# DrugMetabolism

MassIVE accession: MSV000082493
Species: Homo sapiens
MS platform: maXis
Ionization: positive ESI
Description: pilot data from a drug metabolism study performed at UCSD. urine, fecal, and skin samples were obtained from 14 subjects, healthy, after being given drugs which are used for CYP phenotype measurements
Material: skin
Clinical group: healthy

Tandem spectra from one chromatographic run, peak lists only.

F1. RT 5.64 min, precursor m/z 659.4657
m/z: 81.027, 99.075, 108.077, 115.072, 117.086, 175.132, 186.123, 197.123, 215.144, 233.173, 244.164, 247.831, 248.162, 273.182, 302.207, 389.252, 447.294, 505.334, 656.419, 656.475, 656.530, 657.491
intensity: 170, 135, 120, 184, 777, 617, 551, 117, 535, 293, 421, 155, 138, 158, 273, 249, 165, 120, 158, 184, 145, 999

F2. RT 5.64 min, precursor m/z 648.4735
m/z: 87.038, 101.091, 108.080, 117.087, 137.104, 146.112, 166.128, 175.131, 204.150, 233.173, 278.987, 291.214, 335.057, 337.105, 338.110, 409.126, 465.341, 644.946, 645.422, 645.464, 646.427, 646.487
intensity: 66, 62, 133, 364, 176, 48, 148, 329, 104, 261, 150, 66, 54, 999, 99, 58, 46, 81, 113, 80, 67, 86

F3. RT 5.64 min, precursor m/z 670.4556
m/z: 81.027, 161.131, 215.147, 233.173, 271.081, 271.265, 305.149, 325.202, 327.206, 351.247, 365.140, 366.128, 407.201, 653.389, 658.218, 667.106, 667.453, 667.518, 667.780, 668.121, 668.453, 670.453
intensity: 20, 24, 32, 27, 32, 32, 20, 30, 19, 19, 113, 23, 33, 19, 19, 21, 98, 65, 66, 25, 50, 999

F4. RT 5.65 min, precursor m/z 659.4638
m/z: 81.026, 101.091, 115.073, 117.088, 157.099, 157.120, 175.131, 186.122, 215.142, 233.173, 244.165, 273.186, 331.218, 389.250, 447.293, 505.338, 563.379, 621.423, 656.473, 657.419, 657.490, 659.467
intensity: 228, 106, 124, 711, 270, 113, 324, 999, 506, 188, 461, 283, 111, 202, 226, 111, 127, 119, 163, 122, 467, 145

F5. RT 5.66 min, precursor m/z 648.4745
m/z: 87.039, 99.076, 101.091, 108.082, 115.071, 117.087, 137.104, 146.111, 157.121, 166.124, 175.132, 195.151, 204.154, 233.173, 234.178, 262.198, 291.209, 337.105, 338.106, 645.366, 645.446, 645.495
intensity: 82, 117, 84, 305, 98, 395, 226, 59, 139, 231, 435, 63, 235, 377, 69, 139, 103, 999, 97, 72, 105, 112

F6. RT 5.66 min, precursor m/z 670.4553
m/z: 117.088, 175.129, 186.130, 271.081, 271.264, 311.143, 325.199, 365.131, 366.136, 401.218, 407.201, 457.272, 458.280, 667.062, 667.498, 667.781, 667.972, 668.117, 668.416, 668.473, 668.524, 670.456
intensity: 15, 11, 12, 21, 11, 13, 14, 25, 12, 14, 11, 13, 16, 16, 51, 55, 23, 25, 15, 21, 29, 999

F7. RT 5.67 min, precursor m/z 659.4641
m/z: 81.026, 99.076, 115.071, 117.088, 157.102, 175.132, 186.122, 206.141, 215.144, 233.174, 244.164, 273.185, 302.209, 389.251, 447.294, 448.299, 505.337, 563.385, 621.419, 656.470, 657.487, 659.455
intensity: 501, 131, 163, 593, 425, 538, 999, 126, 708, 300, 686, 425, 212, 355, 220, 128, 237, 130, 178, 155, 382, 125

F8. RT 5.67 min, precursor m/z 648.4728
m/z: 79.060, 87.040, 99.076, 101.092, 108.082, 115.072, 117.087, 137.105, 157.120, 166.125, 175.132, 195.148, 204.151, 224.170, 233.174, 262.198, 291.218, 337.104, 338.104, 367.268, 645.451, 646.467
intensity: 70, 172, 162, 76, 358, 180, 641, 446, 148, 215, 608, 63, 126, 65, 474, 77, 169, 999, 152, 75, 135, 79

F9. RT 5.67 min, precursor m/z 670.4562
m/z: 115.075, 117.087, 186.118, 215.147, 325.196, 345.154, 365.137, 366.143, 401.220, 447.293, 457.279, 667.376, 667.452, 667.513, 667.580, 667.786, 668.129, 668.422, 668.466, 668.504, 668.790, 670.455
intensity: 12, 16, 18, 15, 22, 13, 33, 21, 18, 17, 13, 16, 42, 51, 13, 22, 17, 17, 30, 31, 18, 999

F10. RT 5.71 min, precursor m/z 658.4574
m/z: 81.026, 115.072, 117.086, 156.092, 157.103, 173.114, 175.133, 185.115, 186.122, 214.136, 215.142, 233.175, 243.159, 244.165, 273.188, 302.208, 387.234, 389.251, 563.378, 655.436, 655.928, 656.436
intensity: 433, 587, 459, 275, 427, 315, 565, 999, 715, 690, 530, 336, 344, 648, 382, 221, 281, 294, 217, 433, 318, 223

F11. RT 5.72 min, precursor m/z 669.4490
m/z: 186.125, 195.141, 272.174, 325.197, 326.201, 360.278, 365.137, 366.139, 369.666, 370.327, 378.242, 459.326, 485.325, 643.589, 666.485, 666.741, 666.970, 667.078, 667.450, 667.512, 667.786, 669.448
intensity: 47, 17, 22, 74, 18, 19, 87, 33, 17, 16, 27, 23, 17, 18, 76, 36, 32, 69, 167, 176, 182, 999

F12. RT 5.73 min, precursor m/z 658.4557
m/z: 81.025, 115.070, 117.086, 185.117, 186.124, 214.136, 233.174, 243.161, 244.165, 267.172, 327.180, 387.246, 388.246, 438.289, 561.359, 621.438, 655.363, 655.434, 655.511, 655.941, 656.434, 658.452
intensity: 74, 303, 197, 274, 83, 112, 106, 154, 105, 71, 71, 74, 81, 79, 74, 72, 81, 999, 120, 783, 484, 163

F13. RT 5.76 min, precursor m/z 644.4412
m/z: 81.026, 87.038, 99.075, 101.092, 108.083, 115.074, 117.090, 145.088, 157.126, 166.128, 175.128, 177.123, 200.120, 203.126, 229.142, 233.176, 319.212, 341.193, 349.257, 641.445, 641.943, 642.382
intensity: 238, 700, 408, 298, 610, 205, 528, 175, 402, 257, 583, 145, 999, 400, 246, 553, 214, 159, 159, 545, 257, 183

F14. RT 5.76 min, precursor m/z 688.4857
m/z: 81.027, 101.092, 117.087, 157.121, 175.132, 186.123, 206.137, 215.146, 233.176, 234.177, 244.163, 273.184, 321.246, 389.253, 447.288, 505.336, 622.430, 685.460, 686.434, 686.468, 686.520, 688.486
intensity: 345, 126, 640, 142, 999, 421, 164, 714, 413, 134, 298, 222, 134, 145, 271, 364, 238, 608, 192, 186, 266, 353

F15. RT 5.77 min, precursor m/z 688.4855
m/z: 81.025, 99.077, 115.070, 117.088, 157.101, 175.132, 186.123, 215.142, 233.172, 244.166, 273.187, 302.207, 331.218, 389.252, 447.287, 505.330, 563.374, 621.422, 679.466, 685.462, 686.468, 688.493
intensity: 282, 213, 149, 999, 348, 463, 751, 640, 237, 673, 408, 353, 261, 224, 333, 372, 314, 282, 230, 458, 295, 193

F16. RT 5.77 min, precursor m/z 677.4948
m/z: 87.039, 99.076, 101.091, 108.081, 115.070, 117.087, 137.105, 166.125, 175.131, 204.150, 233.176, 262.196, 291.213, 309.239, 337.107, 338.104, 349.265, 365.138, 366.140, 674.437, 675.367, 675.454
intensity: 58, 75, 63, 199, 142, 402, 140, 191, 538, 143, 341, 109, 110, 110, 311, 81, 92, 999, 185, 58, 103, 105

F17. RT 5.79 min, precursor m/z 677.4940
m/z: 87.038, 99.076, 101.093, 108.082, 115.072, 117.087, 137.103, 157.119, 166.126, 175.131, 195.146, 204.153, 233.173, 262.196, 291.215, 337.106, 349.256, 365.136, 366.136, 425.311, 675.472, 677.489
intensity: 162, 126, 143, 831, 284, 858, 651, 236, 302, 847, 217, 441, 664, 175, 170, 352, 111, 999, 122, 114, 151, 133

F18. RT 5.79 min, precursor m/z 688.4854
m/z: 81.027, 99.077, 101.093, 117.088, 157.102, 175.132, 186.122, 215.143, 233.173, 244.165, 273.187, 291.217, 302.211, 331.227, 389.252, 447.292, 505.336, 563.377, 621.418, 679.461, 685.472, 686.451
intensity: 223, 183, 212, 770, 282, 431, 999, 759, 382, 806, 554, 179, 179, 230, 328, 562, 435, 434, 226, 239, 286, 266

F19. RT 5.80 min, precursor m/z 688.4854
m/z: 81.026, 99.076, 115.072, 117.088, 157.101, 157.119, 175.130, 186.123, 206.140, 215.145, 233.175, 244.167, 273.185, 302.204, 389.252, 447.290, 505.338, 563.377, 621.420, 679.461, 685.454, 686.453
intensity: 339, 323, 277, 720, 346, 317, 560, 999, 229, 748, 280, 881, 664, 265, 491, 479, 460, 376, 300, 266, 228, 682

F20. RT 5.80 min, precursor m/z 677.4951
m/z: 87.039, 99.076, 101.093, 108.081, 115.073, 117.087, 137.104, 159.132, 166.125, 175.132, 195.148, 204.153, 233.174, 262.195, 291.218, 337.107, 338.109, 349.258, 365.138, 366.141, 367.271, 425.311
intensity: 216, 304, 249, 533, 429, 963, 842, 114, 451, 906, 245, 485, 999, 242, 309, 505, 163, 135, 939, 240, 247, 166

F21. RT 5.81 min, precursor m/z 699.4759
m/z: 115.070, 117.092, 186.123, 244.167, 273.181, 313.201, 331.736, 337.104, 389.241, 441.372, 447.295, 455.374, 621.413, 688.984, 696.125, 696.472, 696.577, 696.962, 697.008, 697.478, 697.519, 699.477
intensity: 11, 7, 17, 17, 17, 7, 6, 13, 6, 6, 8, 9, 11, 10, 7, 12, 7, 7, 19, 22, 21, 999

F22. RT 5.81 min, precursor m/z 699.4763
m/z: 89.053, 115.075, 117.087, 157.111, 175.124, 186.121, 244.164, 273.184, 302.202, 331.228, 389.250, 447.294, 505.331, 688.502, 696.449, 696.507, 696.548, 696.996, 697.436, 697.502, 699.476
intensity: 7, 5, 7, 6, 6, 12, 20, 14, 6, 8, 8, 7, 6, 5, 12, 12, 14, 20, 9, 36, 999

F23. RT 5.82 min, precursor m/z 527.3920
m/z: 125.094, 133.100, 146.091, 175.130, 227.127, 243.093, 245.134, 339.164, 341.305, 505.392, 509.489, 511.407, 523.477, 524.061, 524.359, 524.604, 524.862, 525.300, 525.366, 525.410, 525.604, 527.390
intensity: 36, 49, 30, 46, 124, 32, 167, 38, 61, 36, 32, 68, 32, 39, 79, 69, 77, 57, 75, 163, 40, 999

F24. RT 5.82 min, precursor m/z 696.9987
m/z: 115.072, 157.101, 158.119, 175.132, 239.255, 273.185, 313.196, 387.238, 389.258, 408.291, 505.356, 563.388, 682.507, 688.990, 693.392, 693.430, 693.484, 693.611, 694.445, 694.601, 695.499, 696.999
intensity: 532, 266, 325, 414, 284, 296, 290, 331, 296, 260, 260, 408, 278, 307, 254, 278, 497, 390, 349, 278, 999, 532

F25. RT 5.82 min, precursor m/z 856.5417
m/z: 85.096, 93.033, 232.155, 243.148, 255.229, 263.191, 276.148, 333.203, 335.256, 427.358, 437.276, 515.361, 628.629, 715.481, 768.992, 772.469, 795.005, 817.586, 853.585, 854.064, 854.565, 856.544
intensity: 26, 30, 27, 26, 35, 28, 38, 28, 25, 30, 35, 32, 28, 26, 31, 26, 29, 26, 74, 59, 139, 999

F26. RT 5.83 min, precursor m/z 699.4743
m/z: 117.090, 133.082, 157.100, 175.129, 186.122, 243.158, 244.168, 255.153, 274.195, 337.107, 360.255, 399.270, 487.321, 621.431, 678.542, 696.515, 696.616, 696.989, 697.492, 697.547, 697.967, 699.476
intensity: 14, 10, 9, 9, 30, 9, 20, 11, 7, 10, 11, 7, 11, 7, 8, 18, 10, 16, 31, 12, 14, 999

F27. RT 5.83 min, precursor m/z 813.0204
m/z: 89.056, 133.083, 144.071, 163.111, 175.102, 177.102, 217.106, 337.103, 365.137, 417.370, 643.408, 698.466, 738.640, 791.017, 809.503, 809.553, 809.595, 810.047, 810.546, 811.045, 811.486, 813.018
intensity: 32, 44, 37, 32, 30, 44, 35, 35, 45, 28, 28, 32, 29, 40, 29, 128, 81, 37, 99, 59, 35, 999

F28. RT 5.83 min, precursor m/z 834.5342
m/z: 149.024, 157.103, 173.109, 178.115, 298.694, 307.061, 320.181, 481.270, 522.395, 537.377, 650.591, 747.508, 761.497, 803.104, 805.297, 830.549, 831.555, 832.044, 832.115, 832.549, 832.964, 834.527
intensity: 27, 29, 25, 27, 26, 27, 30, 28, 28, 26, 25, 39, 27, 28, 25, 31, 107, 105, 27, 178, 32, 999

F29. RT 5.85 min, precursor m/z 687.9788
m/z: 81.027, 99.075, 115.071, 117.088, 175.129, 185.114, 186.123, 214.137, 215.145, 243.155, 244.164, 273.185, 302.206, 331.233, 445.278, 447.295, 505.335, 563.378, 679.455, 684.453, 684.954, 685.451
intensity: 198, 269, 390, 446, 358, 430, 536, 322, 235, 223, 219, 256, 194, 203, 181, 335, 200, 177, 184, 943, 999, 455

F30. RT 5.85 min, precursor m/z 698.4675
m/z: 186.121, 244.165, 267.229, 285.200, 302.202, 311.004, 337.108, 389.246, 407.309, 565.362, 675.844, 679.458, 690.981, 695.302, 695.398, 695.499, 695.572, 696.412, 696.493, 696.540, 696.600, 698.470
intensity: 34, 24, 24, 22, 27, 31, 35, 33, 22, 22, 22, 25, 21, 22, 118, 47, 25, 63, 38, 39, 36, 999

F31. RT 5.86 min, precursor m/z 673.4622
m/z: 81.025, 87.038, 99.080, 101.093, 108.082, 115.072, 117.088, 137.102, 157.100, 175.132, 197.116, 200.119, 204.150, 229.140, 233.176, 258.165, 287.685, 319.206, 365.139, 670.448, 671.471, 673.468
intensity: 198, 490, 194, 122, 500, 270, 500, 166, 253, 341, 149, 509, 143, 375, 462, 194, 121, 192, 219, 177, 999, 270

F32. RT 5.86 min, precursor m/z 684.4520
m/z: 81.027, 87.039, 115.071, 117.093, 185.115, 186.123, 214.133, 243.158, 295.005, 313.020, 315.031, 366.136, 387.245, 389.250, 445.276, 680.938, 681.441, 681.524, 681.955, 682.486, 682.555, 684.454
intensity: 56, 57, 104, 88, 112, 59, 63, 60, 67, 54, 55, 89, 58, 58, 54, 234, 349, 82, 131, 79, 73, 999

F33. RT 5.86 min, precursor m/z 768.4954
m/z: 81.064, 87.040, 177.114, 199.147, 265.164, 291.230, 293.210, 337.104, 338.111, 437.339, 455.266, 465.366, 651.880, 684.954, 694.935, 764.572, 765.012, 765.447, 765.529, 766.009, 766.507, 768.490
intensity: 29, 25, 31, 20, 21, 29, 22, 64, 23, 20, 20, 24, 25, 32, 25, 22, 26, 24, 73, 75, 72, 999

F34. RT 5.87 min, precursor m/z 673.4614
m/z: 81.027, 87.039, 115.075, 117.089, 133.085, 145.084, 175.132, 200.124, 203.126, 229.141, 233.173, 258.165, 287.184, 319.206, 365.138, 417.240, 475.286, 505.331, 573.355, 670.461, 671.502, 673.458
intensity: 168, 484, 233, 152, 116, 142, 282, 381, 316, 403, 229, 395, 306, 160, 243, 115, 162, 105, 103, 265, 999, 223

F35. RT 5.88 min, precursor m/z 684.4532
m/z: 87.040, 99.078, 115.076, 185.115, 200.123, 206.136, 297.026, 315.032, 365.136, 371.099, 387.243, 483.232, 613.346, 680.443, 680.937, 681.447, 681.503, 681.942, 681.975, 682.466, 682.528, 684.452
intensity: 42, 72, 61, 48, 37, 32, 172, 43, 38, 35, 33, 33, 37, 38, 320, 144, 40, 63, 44, 109, 86, 999

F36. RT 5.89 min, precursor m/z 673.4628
m/z: 81.026, 87.039, 101.094, 108.080, 117.089, 175.133, 177.119, 200.122, 203.126, 215.148, 229.143, 258.164, 261.181, 287.182, 337.108, 341.188, 365.138, 417.249, 475.287, 670.493, 671.496, 673.468
intensity: 234, 417, 199, 258, 191, 287, 165, 587, 271, 178, 810, 407, 250, 202, 183, 207, 250, 167, 210, 165, 999, 545

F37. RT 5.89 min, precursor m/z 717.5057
m/z: 81.027, 87.043, 101.093, 117.086, 157.099, 175.132, 185.116, 186.123, 215.145, 233.170, 244.163, 273.186, 291.216, 302.205, 331.229, 389.249, 447.293, 505.335, 621.417, 679.459, 715.508, 717.504
intensity: 276, 206, 287, 509, 359, 782, 320, 999, 416, 305, 560, 289, 483, 367, 323, 323, 343, 398, 222, 209, 731, 661

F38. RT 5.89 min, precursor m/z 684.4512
m/z: 81.028, 85.097, 115.072, 186.123, 221.138, 295.010, 297.026, 315.034, 315.289, 339.118, 371.096, 427.158, 483.210, 484.212, 563.381, 680.943, 681.449, 681.521, 681.944, 682.405, 682.471, 684.453
intensity: 51, 39, 41, 34, 45, 48, 83, 82, 42, 39, 101, 59, 39, 38, 40, 369, 195, 123, 156, 48, 85, 999

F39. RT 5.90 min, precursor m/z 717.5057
m/z: 99.075, 117.087, 157.119, 175.130, 186.123, 215.146, 233.174, 244.166, 273.187, 302.206, 325.197, 331.231, 389.250, 393.296, 445.284, 447.295, 505.341, 563.377, 564.376, 621.418, 679.462, 715.517
intensity: 272, 999, 189, 584, 724, 521, 237, 760, 297, 502, 337, 144, 315, 144, 148, 343, 201, 254, 151, 239, 286, 373

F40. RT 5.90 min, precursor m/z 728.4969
m/z: 87.041, 108.083, 115.071, 137.104, 175.133, 186.122, 244.170, 337.105, 338.109, 339.115, 413.264, 718.003, 724.464, 724.971, 725.387, 725.470, 725.520, 725.641, 725.967, 726.015, 726.521, 728.496
intensity: 17, 23, 19, 25, 37, 33, 15, 837, 117, 16, 45, 19, 89, 160, 20, 143, 38, 17, 41, 63, 28, 999

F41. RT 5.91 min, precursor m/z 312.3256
m/z: 81.066, 119.082, 123.039, 123.078, 125.093, 132.041, 136.120, 137.065, 149.057, 156.986, 171.978, 173.012, 221.190, 237.117, 254.025, 257.191, 275.192, 279.046, 294.247, 295.246, 303.681, 312.325
intensity: 12, 19, 14, 12, 12, 20, 17, 23, 147, 34, 13, 13, 12, 13, 18, 24, 12, 16, 14, 12, 16, 999

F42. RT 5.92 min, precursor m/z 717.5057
m/z: 99.076, 115.072, 117.086, 157.103, 175.131, 186.122, 215.143, 233.175, 244.165, 273.186, 291.215, 302.206, 302.706, 313.196, 360.248, 389.250, 447.295, 505.332, 563.373, 621.424, 679.462, 715.528
intensity: 325, 241, 457, 416, 425, 999, 703, 421, 829, 546, 191, 265, 220, 250, 159, 502, 439, 332, 323, 342, 209, 257

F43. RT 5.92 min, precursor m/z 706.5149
m/z: 87.039, 99.075, 101.095, 108.082, 115.072, 117.087, 137.105, 157.117, 166.126, 175.131, 195.147, 204.153, 224.168, 233.175, 262.197, 291.217, 337.104, 365.139, 367.267, 702.953, 703.462, 703.959
intensity: 193, 147, 135, 736, 171, 652, 472, 187, 259, 999, 257, 533, 156, 885, 429, 390, 451, 428, 139, 814, 425, 123

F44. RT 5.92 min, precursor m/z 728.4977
m/z: 99.079, 117.088, 175.135, 186.121, 215.146, 273.187, 337.105, 338.101, 389.253, 505.335, 563.376, 621.410, 679.461, 717.503, 724.461, 724.966, 725.470, 725.545, 725.976, 726.021, 726.484, 728.496
intensity: 10, 11, 15, 13, 12, 16, 124, 16, 12, 10, 9, 9, 10, 13, 28, 103, 67, 20, 16, 14, 29, 999

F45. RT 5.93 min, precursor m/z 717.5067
m/z: 81.026, 99.075, 101.092, 115.072, 117.087, 157.101, 157.119, 175.130, 186.122, 215.145, 233.174, 244.165, 273.187, 302.206, 331.227, 389.251, 447.292, 505.334, 506.340, 563.379, 621.418, 679.458
intensity: 324, 251, 218, 259, 566, 263, 230, 409, 999, 739, 291, 590, 670, 523, 245, 326, 490, 317, 191, 311, 326, 322

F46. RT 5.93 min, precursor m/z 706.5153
m/z: 87.040, 99.076, 101.092, 108.082, 115.072, 117.088, 137.104, 157.120, 166.126, 175.130, 195.147, 204.153, 233.174, 234.176, 262.194, 291.216, 349.260, 365.135, 367.268, 702.953, 703.459, 703.539
intensity: 163, 273, 159, 990, 550, 999, 622, 248, 598, 969, 201, 543, 958, 161, 467, 316, 190, 312, 161, 819, 309, 198

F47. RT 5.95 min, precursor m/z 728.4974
m/z: 99.076, 101.093, 117.087, 175.130, 195.147, 215.150, 244.167, 273.183, 337.107, 389.259, 505.335, 506.324, 679.459, 724.460, 724.963, 725.464, 725.512, 725.555, 726.018, 726.511, 726.988, 728.497
intensity: 12, 7, 18, 23, 11, 9, 8, 8, 13, 8, 11, 8, 15, 16, 44, 20, 24, 16, 24, 27, 8, 999

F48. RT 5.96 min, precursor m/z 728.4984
m/z: 117.089, 137.103, 157.104, 175.131, 186.121, 195.802, 206.138, 215.144, 233.176, 244.165, 273.187, 302.208, 337.099, 563.378, 724.458, 724.972, 725.493, 725.560, 726.017, 726.522, 726.981, 728.496
intensity: 21, 14, 9, 16, 16, 12, 10, 11, 14, 11, 10, 11, 9, 11, 15, 22, 19, 15, 35, 42, 16, 999

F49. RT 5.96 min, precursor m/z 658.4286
m/z: 81.026, 87.040, 115.072, 117.085, 137.098, 215.145, 233.176, 247.830, 323.258, 389.250, 409.266, 438.790, 496.331, 496.832, 525.356, 533.345, 554.374, 655.432, 655.488, 656.439, 656.484, 658.428
intensity: 73, 73, 124, 53, 51, 52, 78, 90, 54, 83, 135, 60, 116, 93, 95, 53, 93, 61, 107, 74, 58, 999

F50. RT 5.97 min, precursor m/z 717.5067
m/z: 99.077, 115.071, 117.088, 175.132, 185.113, 186.122, 214.137, 215.144, 244.167, 273.189, 302.206, 387.230, 389.251, 447.294, 505.334, 563.372, 621.418, 713.477, 713.978, 714.479, 714.977, 715.532
intensity: 238, 229, 525, 436, 301, 481, 272, 539, 401, 510, 304, 229, 336, 290, 287, 206, 261, 258, 999, 576, 242, 231

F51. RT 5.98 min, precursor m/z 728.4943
m/z: 81.027, 99.075, 108.080, 117.085, 157.118, 166.126, 175.130, 177.117, 195.145, 215.151, 244.167, 273.189, 302.221, 447.301, 505.340, 563.374, 725.527, 726.027, 726.514, 726.565, 726.978, 728.496
intensity: 14, 16, 19, 35, 20, 15, 31, 15, 31, 15, 30, 22, 14, 26, 18, 20, 31, 57, 33, 25, 25, 999

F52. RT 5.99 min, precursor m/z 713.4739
m/z: 81.028, 101.092, 115.073, 117.086, 157.105, 175.130, 185.114, 186.121, 215.142, 233.175, 243.158, 272.174, 301.202, 360.254, 387.232, 505.334, 621.415, 677.447, 709.952, 710.536, 711.508, 713.473
intensity: 42, 78, 42, 90, 51, 67, 70, 105, 47, 47, 50, 45, 40, 43, 52, 56, 54, 40, 46, 61, 57, 999

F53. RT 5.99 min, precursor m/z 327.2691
m/z: 95.080, 99.078, 121.099, 133.084, 147.109, 159.113, 163.154, 171.118, 179.069, 193.871, 197.085, 205.159, 216.185, 217.161, 222.862, 233.222, 263.893, 267.185, 279.218, 284.928, 325.201, 327.270
intensity: 118, 77, 138, 66, 75, 77, 89, 95, 66, 69, 92, 103, 95, 72, 103, 123, 77, 83, 86, 126, 999, 279

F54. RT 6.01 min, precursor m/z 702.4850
m/z: 81.024, 87.040, 99.074, 115.072, 117.087, 137.105, 166.124, 200.121, 203.125, 206.136, 229.142, 233.172, 258.164, 261.169, 287.183, 319.211, 365.139, 475.295, 533.337, 699.495, 699.533, 699.978
intensity: 471, 999, 649, 464, 390, 360, 262, 871, 249, 525, 548, 303, 596, 404, 458, 357, 767, 357, 262, 400, 494, 313

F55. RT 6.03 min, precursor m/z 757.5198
m/z: 101.090, 175.137, 233.173, 273.182, 277.221, 331.226, 331.255, 337.102, 445.230, 445.310, 457.318, 554.874, 563.392, 746.526, 753.496, 753.541, 754.449, 754.545, 754.991, 755.042, 755.554, 757.518
intensity: 13, 19, 18, 13, 17, 20, 13, 23, 15, 20, 13, 16, 16, 15, 18, 18, 13, 27, 12, 45, 87, 999

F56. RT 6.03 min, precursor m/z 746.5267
m/z: 101.091, 115.072, 117.087, 157.102, 157.121, 175.131, 186.122, 214.130, 215.145, 233.175, 244.165, 302.207, 331.211, 331.728, 389.252, 447.292, 505.336, 563.375, 621.418, 738.501, 743.557, 744.844
intensity: 176, 196, 418, 222, 256, 334, 999, 202, 452, 265, 652, 194, 216, 174, 430, 327, 253, 262, 180, 216, 399, 925

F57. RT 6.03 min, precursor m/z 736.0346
m/z: 87.039, 99.075, 108.082, 115.071, 117.087, 137.104, 157.122, 166.124, 173.115, 175.132, 195.144, 204.151, 233.174, 262.197, 291.218, 337.106, 407.298, 409.764, 425.319, 458.307, 483.346, 733.544
intensity: 281, 353, 391, 389, 999, 411, 262, 413, 190, 913, 267, 478, 771, 255, 408, 187, 240, 185, 267, 163, 163, 577

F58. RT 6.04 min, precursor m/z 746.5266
m/z: 99.075, 101.091, 117.087, 157.100, 157.121, 175.132, 186.123, 215.144, 233.172, 243.159, 244.165, 273.187, 291.216, 302.207, 331.221, 389.253, 447.293, 505.333, 563.377, 621.418, 737.504, 744.842
intensity: 219, 247, 834, 328, 286, 563, 799, 999, 268, 232, 620, 679, 240, 455, 229, 489, 414, 302, 442, 370, 219, 687

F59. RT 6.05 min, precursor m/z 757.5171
m/z: 99.077, 135.115, 157.101, 175.131, 186.123, 215.140, 289.295, 302.204, 343.218, 389.250, 445.241, 505.333, 563.393, 621.415, 746.524, 753.542, 754.532, 754.601, 755.034, 755.530, 755.588, 757.516
intensity: 9, 8, 17, 10, 13, 11, 9, 9, 8, 11, 9, 11, 9, 19, 8, 11, 16, 8, 21, 45, 34, 999

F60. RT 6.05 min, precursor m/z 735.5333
m/z: 99.075, 101.091, 108.082, 115.072, 117.088, 137.103, 157.121, 166.125, 175.131, 195.147, 204.153, 224.166, 231.160, 233.174, 234.175, 262.198, 291.217, 291.717, 309.227, 367.273, 425.314, 733.523
intensity: 326, 142, 585, 299, 779, 594, 247, 490, 981, 290, 355, 140, 132, 999, 161, 457, 347, 184, 127, 141, 163, 135
